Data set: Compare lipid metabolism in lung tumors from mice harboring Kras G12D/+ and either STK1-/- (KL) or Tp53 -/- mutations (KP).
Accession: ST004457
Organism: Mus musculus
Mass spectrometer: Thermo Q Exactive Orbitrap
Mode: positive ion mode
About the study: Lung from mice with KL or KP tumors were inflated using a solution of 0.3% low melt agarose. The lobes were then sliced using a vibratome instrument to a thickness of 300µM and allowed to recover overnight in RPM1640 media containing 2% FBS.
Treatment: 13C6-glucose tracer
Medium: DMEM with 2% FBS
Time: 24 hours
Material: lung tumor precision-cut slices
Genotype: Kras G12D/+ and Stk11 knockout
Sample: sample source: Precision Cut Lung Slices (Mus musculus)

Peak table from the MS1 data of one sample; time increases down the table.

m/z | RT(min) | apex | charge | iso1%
734.605 | 12.75 | 3.9e6 | - | -
793.704 | 12.75 | 3.9e6 | - | -
770.626 | 12.75 | 3.5e6 | - | -
1525.198 | 12.75 | 3.4e6 | 1 | 53
789.691 | 12.75 | 3.2e6 | 1 | 70
1508.131 | 12.75 | 6.9e5 | - | -
520.509 | 12.75 | 6.8e5 | - | -
731.568 | 12.75 | 6.7e5 | - | -
774.541 | 12.76 | 5.3e6 | 1 | 56
784.583 | 12.76 | 4.9e6 | - | -
787.684 | 12.76 | 2.3e6 | 1 | 76
687.628 | 12.76 | 7.0e5 | - | -
781.584 | 12.77 | 5.3e6 | 1 | 46
1530.122 | 12.77 | 2.7e6 | 1 | 89
723.564 | 12.77 | 1.3e6 | - | -
786.680 | 12.77 | 1.0e6 | - | -
800.616 | 12.78 | 7.2e6 | 1 | 45
1504.110 | 12.78 | 5.8e6 | 1 | 96
951.820 | 12.78 | 5.5e6 | - | -
1514.152 | 12.78 | 4.5e6 | 1 | 97
1524.194 | 12.78 | 2.8e6 | - | -
800.556 | 12.78 | 1.4e6 | 1 | 77
703.574 | 12.78 | 1.2e6 | - | -
1533.137 | 12.78 | 1.0e6 | - | -
591.498 | 12.78 | 8.0e5 | - | -
771.609 | 12.79 | 6.1e6 | - | -
802.574 | 12.79 | 3.8e6 | 1 | 49
546.549 | 12.79 | 2.4e6 | 1 | 50
744.665 | 12.79 | 2.4e6 | - | -
572.556 | 12.79 | 1.2e6 | - | -
587.606 | 12.79 | 1.1e6 | - | -
893.832 | 12.79 | 1.0e6 | - | -
849.668 | 12.79 | 8.5e5 | - | -
567.539 | 12.79 | 7.7e5 | - | -
1521.109 | 12.79 | 7.6e5 | - | -
550.563 | 12.80 | 2.4e6 | 1 | 46
894.754 | 12.80 | 1.7e6 | - | -
573.559 | 12.80 | 1.4e6 | 1 | 40
623.503 | 12.80 | 1.4e6 | - | -
1481.113 | 12.80 | 1.2e6 | 1 | 70
